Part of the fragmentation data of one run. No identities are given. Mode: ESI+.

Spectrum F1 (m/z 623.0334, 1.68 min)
178.0107 368; 393.9898 356; 405.3908 319; 433.1618 325; 457.9948 417; 475.9966 337; 478.9545 325; 559.1699 374;
620.7650 368; 623.0267 999

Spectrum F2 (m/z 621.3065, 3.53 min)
110.0742 835; 136.0649 717; 213.1256 799; 302.1469 717; 353.6881 870; 358.2522 717; 506.2248 917; 509.1091 717;
546.2905 999; 568.2545 776

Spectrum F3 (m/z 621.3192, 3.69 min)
217.1433 666; 233.1727 999; 283.1078 738; 320.1403 918; 466.4737 639; 475.9909 702; 492.7559 720; 539.9982 828;
540.0969 711; 558.0237 909

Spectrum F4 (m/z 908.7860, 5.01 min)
86.0953 146; 191.1027 146; 203.1023 999; 204.1083 123; 261.1360 132; 385.2499 132; 598.7951 130; 644.0326 127;
727.7178 141; 744.3648 166

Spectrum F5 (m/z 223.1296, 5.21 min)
110.9326 93; 125.0381 140; 129.0409 102; 152.0511 203; 153.0434 130; 170.0639 149; 171.0588 216; 179.0612 999;
180.0613 163; 207.0529 116

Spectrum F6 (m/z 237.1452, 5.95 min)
167.0762 122; 168.0801 200; 179.0592 208; 180.0703 80; 181.0728 115; 192.0674 143; 193.0767 565; 193.1306 82;
194.0842 999; 195.0915 113

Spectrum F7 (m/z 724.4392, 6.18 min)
141.0982 104; 258.1128 104; 274.8312 113; 286.1158 113; 437.1162 118; 437.1949 999; 438.1993 487; 453.1711 267;
482.8036 123; 577.0405 128

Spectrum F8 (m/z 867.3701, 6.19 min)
146.0761 50; 365.0263 49; 437.1936 141; 453.1677 999; 453.2594 53; 454.1714 360; 455.1694 198; 456.1717 45;
456.1891 49; 733.1068 46

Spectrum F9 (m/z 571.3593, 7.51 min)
149.0245 999; 150.0277 157; 205.0863 480; 279.1600 248; 291.2281 289; 293.2086 332; 294.2168 162; 301.1419 678;
302.1447 241; 381.1548 101

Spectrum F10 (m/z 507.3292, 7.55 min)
109.0999 116; 133.0651 111; 135.0005 103; 153.1288 117; 242.0612 107; 352.2170 99; 367.3185 157; 421.2178 110;
429.3231 105; 507.3289 999

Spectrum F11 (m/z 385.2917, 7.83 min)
91.0525 87; 114.0868 90; 137.1360 108; 140.1459 108; 147.1207 90; 165.1147 99; 217.1228 121; 324.3206 127;
373.3139 119; 385.2947 999

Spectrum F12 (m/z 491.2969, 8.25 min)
139.0630 118; 155.0855 114; 170.0888 102; 184.0720 135; 237.1841 117; 311.1165 120; 405.1866 135; 413.3297 198;
413.3780 105; 491.2971 999

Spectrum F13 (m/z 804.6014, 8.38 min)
117.1343 99; 133.0846 87; 184.0749 999; 185.0763 103; 285.2764 114; 329.3084 78; 461.2886 79; 509.1402 77;
549.3407 82; 709.2721 82

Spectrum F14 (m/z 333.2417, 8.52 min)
71.0058 123; 91.0506 114; 110.0949 118; 122.0975 153; 137.1268 138; 150.0930 131; 170.9975 123; 195.0892 170;
224.1290 999; 227.8942 123

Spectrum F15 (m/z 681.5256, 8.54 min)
219.2367 107; 299.1485 102; 305.2483 143; 349.2304 131; 349.2734 136; 351.2502 996; 352.2581 359; 353.2655 999;
354.2730 134; 361.2784 99

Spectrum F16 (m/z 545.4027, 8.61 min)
165.1093 263; 184.0805 151; 222.1629 175; 247.0687 142; 259.1642 155; 263.1732 164; 301.1429 189; 307.2192 140;
335.1742 158; 545.4024 999

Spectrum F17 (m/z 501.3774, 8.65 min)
112.0408 110; 140.0659 140; 193.0920 114; 215.0395 108; 230.9803 108; 236.8537 110; 270.2829 136; 279.1850 110;
355.3314 116; 501.3777 999

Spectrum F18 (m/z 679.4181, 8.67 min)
184.0733 184; 214.1600 54; 321.2456 87; 323.1819 62; 347.2172 49; 350.2722 52; 351.2495 78; 369.2691 50;
393.2799 47; 679.4184 999

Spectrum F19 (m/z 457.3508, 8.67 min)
95.0870 100; 147.1230 102; 159.1217 77; 169.0457 77; 171.1300 88; 177.1365 81; 309.1982 85; 319.9294 76;
325.2238 77; 457.3498 999

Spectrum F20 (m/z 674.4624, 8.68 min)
184.0765 323; 267.1258 999; 268.1263 282; 323.1858 798; 324.1913 359; 433.1834 608; 471.2408 385; 489.2496 302;
527.3029 359; 546.3162 225

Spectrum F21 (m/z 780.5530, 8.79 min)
107.0870 88; 113.0614 97; 146.9856 153; 184.0731 999; 184.1061 89; 195.0026 146; 265.2555 91; 597.4824 99;
721.4732 191; 780.5436 596

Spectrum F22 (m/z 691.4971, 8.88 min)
184.0731 397; 185.0827 102; 224.8912 77; 311.2989 93; 363.2761 83; 375.2914 70; 377.3028 144; 379.2489 71;
381.2867 67; 691.4946 999

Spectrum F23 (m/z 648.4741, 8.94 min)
111.1211 180; 319.2623 210; 321.2467 180; 325.1754 192; 333.2772 227; 335.2163 222; 364.9731 180; 389.3008 242;
645.4514 247; 648.4760 999

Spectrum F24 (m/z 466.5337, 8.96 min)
142.9364 130; 143.9816 141; 165.0662 151; 205.1577 128; 217.0555 134; 250.1500 136; 254.2791 177; 276.0057 177;
464.3573 130; 466.5334 999

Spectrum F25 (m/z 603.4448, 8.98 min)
97.0999 135; 142.9482 135; 293.2304 132; 294.1876 130; 301.1356 185; 340.2485 130; 389.2021 141; 415.3366 126;
425.2430 130; 603.4451 999

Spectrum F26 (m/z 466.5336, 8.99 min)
93.0684 140; 105.0725 147; 109.0979 138; 113.0678 147; 115.0954 180; 186.9870 160; 198.1267 138; 227.2314 143;
307.0455 178; 466.5342 999

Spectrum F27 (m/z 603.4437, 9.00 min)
95.0909 157; 125.0740 118; 129.1030 118; 164.9257 153; 289.2141 133; 333.2794 120; 389.2734 118; 392.3148 125;
417.2427 123; 603.4443 999

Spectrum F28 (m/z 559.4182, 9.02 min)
171.0026 114; 223.0974 118; 243.0115 96; 285.2423 107; 294.2115 143; 301.1459 112; 303.1499 99; 321.2392 96;
398.3895 101; 559.4180 999

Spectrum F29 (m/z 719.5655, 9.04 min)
89.0623 40; 125.0030 70; 184.0743 999; 185.0791 59; 191.1797 38; 339.2975 61; 575.5145 50; 577.5164 227;
578.5186 131; 719.5681 47

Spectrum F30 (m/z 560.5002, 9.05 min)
86.1009 212; 121.0694 293; 149.0217 212; 152.0630 222; 274.1888 240; 287.1689 247; 292.1725 258; 334.8542 332;
423.3843 367; 560.4948 999

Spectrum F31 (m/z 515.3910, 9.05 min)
95.0520 107; 105.0683 114; 135.1182 128; 195.1051 112; 266.1372 103; 301.1353 222; 321.8412 117; 332.2549 103;
513.4236 114; 515.3904 999

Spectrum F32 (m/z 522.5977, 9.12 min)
124.0889 77; 127.1499 86; 182.1075 85; 232.1114 76; 237.2208 79; 243.1602 91; 264.2679 110; 265.2748 110;
460.3928 110; 522.5969 999

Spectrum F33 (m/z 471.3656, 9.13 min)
101.0748 172; 117.0699 148; 118.9984 144; 150.0743 155; 202.2580 153; 203.0843 153; 256.1015 146; 283.2582 169;
469.5086 202; 471.3632 999

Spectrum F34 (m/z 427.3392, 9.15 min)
153.0549 133; 163.0979 141; 176.1052 209; 222.1127 240; 242.1786 133; 315.1193 226; 324.3267 673; 325.3243 183;
326.3101 157; 427.3402 999

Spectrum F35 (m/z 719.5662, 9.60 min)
184.0733 999; 185.0748 63; 239.2351 78; 308.2877 55; 575.5007 220; 576.5040 148; 577.5178 362; 578.5209 127;
579.5239 84; 580.5410 61

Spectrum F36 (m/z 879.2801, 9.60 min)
172.1141 72; 184.0737 52; 305.9811 108; 306.9842 39; 471.1050 999; 472.1056 226; 472.1666 48; 473.1030 599;
474.1030 104; 475.1043 39

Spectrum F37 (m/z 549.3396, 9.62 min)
179.0707 237; 185.0849 316; 207.0648 341; 225.0751 711; 226.0799 185; 377.1899 261; 437.2180 200; 489.3164 210;
546.4291 153; 549.3396 999

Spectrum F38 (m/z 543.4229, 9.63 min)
135.0811 117; 169.0850 184; 258.1343 112; 264.2705 114; 268.2666 116; 284.2690 179; 337.1092 111; 370.2558 112;
372.2845 111; 543.4222 999

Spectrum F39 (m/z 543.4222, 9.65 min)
95.0849 179; 107.0478 161; 123.0854 177; 179.0686 169; 258.1283 154; 263.1730 136; 264.2770 130; 482.3872 138;
541.3968 136; 543.4226 999

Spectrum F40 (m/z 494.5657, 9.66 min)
81.0675 23; 85.1004 26; 96.0878 26; 124.0977 29; 124.9961 27; 210.1010 23; 242.2830 22; 270.3166 23;
492.5375 25; 494.5678 999

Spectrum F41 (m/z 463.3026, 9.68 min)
109.0666 227; 124.0933 217; 146.9639 234; 240.0612 241; 308.1853 213; 351.1739 426; 400.3198 224; 415.3465 213;
461.3625 674; 463.3011 999

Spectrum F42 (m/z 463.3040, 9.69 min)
95.0851 230; 135.1183 230; 141.0604 257; 214.2523 257; 242.2852 324; 351.1801 310; 415.3574 300; 461.3166 283;
461.3897 351; 463.3044 999

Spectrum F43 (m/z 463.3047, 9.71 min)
80.0115 288; 93.0416 276; 133.1019 508; 185.0027 260; 360.3098 268; 401.3789 268; 415.3574 341; 415.4624 321;
461.3237 544; 463.3032 999

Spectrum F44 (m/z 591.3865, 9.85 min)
139.0771 147; 153.1324 137; 307.1534 117; 321.2422 143; 323.2873 126; 421.3780 119; 479.2749 126; 480.2708 158;
589.4034 209; 591.3839 999

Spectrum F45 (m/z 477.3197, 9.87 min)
153.0542 264; 171.0644 78; 228.2298 85; 256.2651 79; 365.1943 246; 366.1959 179; 475.3379 114; 475.3798 132;
475.4464 74; 477.3178 999

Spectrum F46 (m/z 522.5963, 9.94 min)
95.0890 46; 184.0738 27; 194.1016 26; 209.1198 28; 270.3156 33; 271.3166 32; 460.7899 23; 479.3534 24;
520.5777 34; 522.5969 999

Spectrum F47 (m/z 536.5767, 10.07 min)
81.0729 31; 123.1187 59; 264.2686 105; 282.2767 52; 284.2950 74; 285.1348 35; 366.2957 33; 495.2955 44;
534.4374 32; 536.5767 999

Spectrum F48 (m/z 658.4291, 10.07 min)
228.1330 129; 256.1313 79; 274.1431 190; 292.1561 82; 293.1570 92; 391.2852 77; 486.2787 78; 598.4117 163;
656.4901 87; 658.4280 999

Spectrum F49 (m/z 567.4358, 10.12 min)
147.1201 118; 174.1255 166; 202.1226 238; 220.1312 160; 222.1154 111; 248.1277 999; 249.1333 210; 266.1371 265;
310.3103 122; 425.3978 151

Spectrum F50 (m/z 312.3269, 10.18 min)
124.0935 118; 135.1184 110; 136.1208 116; 173.9973 108; 188.0796 110; 190.0932 122; 244.1317 111; 254.1382 129;
268.2543 108; 312.3243 999

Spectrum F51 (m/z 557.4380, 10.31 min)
123.1164 168; 137.1328 143; 140.1151 141; 148.0477 159; 179.1899 164; 235.1799 138; 277.1424 148; 509.3889 141;
549.3373 189; 557.4365 999

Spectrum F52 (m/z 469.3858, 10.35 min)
91.0562 92; 116.0529 261; 124.0834 104; 134.0758 84; 172.1149 270; 254.2472 190; 466.5353 525; 467.3526 119;
467.5397 342; 469.3854 999

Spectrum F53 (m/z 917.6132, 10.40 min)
415.1800 701; 416.1773 301; 471.2384 845; 527.3013 999; 528.3029 419; 529.3081 336; 581.2382 910; 619.2917 348;
637.3003 412; 693.3641 350

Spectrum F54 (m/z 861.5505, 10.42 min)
415.1730 999; 471.2378 675; 472.2399 257; 527.3002 999; 528.3032 336; 563.2243 428; 619.2894 276; 637.2991 317;
675.3505 431; 731.4209 393

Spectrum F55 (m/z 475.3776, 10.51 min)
116.0533 716; 172.1141 999; 175.1476 723; 248.8126 510; 429.3622 588; 462.4110 496; 466.5349 850; 473.3509 680;
473.3985 772; 475.3798 772

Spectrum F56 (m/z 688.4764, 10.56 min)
177.0982 159; 251.0916 320; 269.1020 541; 308.1496 165; 403.3803 165; 519.2885 178; 615.3195 155; 686.4513 220;
686.5151 153; 688.4766 999

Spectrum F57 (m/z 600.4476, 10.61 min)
161.0608 222; 184.0688 203; 207.0664 560; 225.0786 999; 263.1388 236; 281.1372 255; 299.1471 351; 559.2656 209;
597.4666 239; 597.5430 272

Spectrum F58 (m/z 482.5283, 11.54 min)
101.0727 69; 254.2848 169; 258.2796 120; 282.3157 102; 283.3214 94; 461.4549 84; 464.5152 99; 465.5219 85;
480.5468 68; 482.5274 999

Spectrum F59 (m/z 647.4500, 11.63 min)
124.0877 239; 193.0508 157; 196.0061 173; 264.2669 260; 535.3283 258; 536.3330 306; 591.3917 191; 645.4720 239;
645.6222 221; 647.4508 999

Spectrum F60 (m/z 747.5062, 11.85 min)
125.1010 172; 170.1360 174; 184.0735 195; 215.0779 184; 251.0988 164; 253.0545 172; 269.0972 238; 427.3085 159;
687.4770 174; 747.5074 999

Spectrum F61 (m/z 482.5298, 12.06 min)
116.0522 99; 124.0844 102; 226.2535 139; 254.2817 216; 255.2869 243; 268.2929 159; 438.4023 102; 464.5215 252;
480.5509 172; 482.5261 999

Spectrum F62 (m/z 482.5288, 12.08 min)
116.0590 163; 213.0849 117; 254.2821 325; 258.2777 147; 282.3154 212; 344.2270 130; 464.5222 206; 465.5124 166;
480.5463 297; 482.5304 999

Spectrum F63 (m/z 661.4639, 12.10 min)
207.0630 150; 225.0751 460; 226.0805 104; 226.9525 83; 489.3178 107; 549.3367 155; 601.4446 168; 602.4465 117;
658.5056 90; 661.4662 999

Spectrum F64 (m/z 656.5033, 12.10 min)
151.0777 151; 179.0664 149; 207.0654 268; 225.0774 999; 226.0783 217; 243.0850 181; 265.2701 153; 301.1386 147;
544.3577 141; 589.5018 168

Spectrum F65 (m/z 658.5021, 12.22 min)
179.0721 416; 225.0753 759; 288.0930 171; 338.2058 169; 385.0730 180; 546.3762 314; 549.3430 319; 601.4442 449;
656.4824 301; 658.5007 999

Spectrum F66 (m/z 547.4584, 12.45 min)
124.0864 519; 139.0488 564; 239.1777 519; 297.9870 503; 326.3089 679; 501.4099 694; 508.5496 999; 509.5456 724;
545.3582 793; 545.4556 557

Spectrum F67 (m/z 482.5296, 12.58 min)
158.9664 83; 227.2516 118; 254.2842 115; 255.2888 92; 258.2819 106; 317.2191 80; 441.3923 97; 464.5226 115;
480.5429 101; 482.5315 999

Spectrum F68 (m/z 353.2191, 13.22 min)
141.1051 161; 148.0864 281; 172.0879 211; 177.1285 164; 198.1685 164; 230.1411 999; 231.1382 200; 254.1389 261;
257.2671 164; 270.0553 191

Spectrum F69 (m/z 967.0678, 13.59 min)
249.9048 140; 652.4496 117; 726.7164 139; 752.0923 179; 834.0906 142; 837.3891 119; 852.5912 129; 922.0081 999;
923.0175 142; 945.5569 164

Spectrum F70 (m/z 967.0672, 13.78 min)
151.9773 100; 190.9627 98; 199.0734 109; 340.1091 175; 455.1024 124; 856.0709 106; 921.2410 109; 922.0137 999;
923.0085 220; 923.1847 104

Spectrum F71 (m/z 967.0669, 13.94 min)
216.9149 102; 652.8557 139; 749.3254 118; 803.3333 116; 803.6658 110; 804.0490 153; 830.7469 135; 922.0113 999;
923.0117 305; 924.0186 135

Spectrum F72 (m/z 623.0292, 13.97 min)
244.0786 653; 248.9785 692; 323.8916 548; 333.8367 567; 400.7376 615; 476.0052 605; 477.9844 634; 479.0110 682;
540.0123 548; 623.0278 999

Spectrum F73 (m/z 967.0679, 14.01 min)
301.1528 115; 624.4006 96; 702.3444 117; 722.2539 115; 773.9556 100; 921.9109 106; 922.0110 999; 922.1328 308;
922.1750 130; 923.0192 366

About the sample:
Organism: Pseudomonas aeruginosa
Instrument: maXis
Run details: strain: PACF08; treatment: bicarbonate
Dataset: Bicarbonate and Pseudomonas 3D
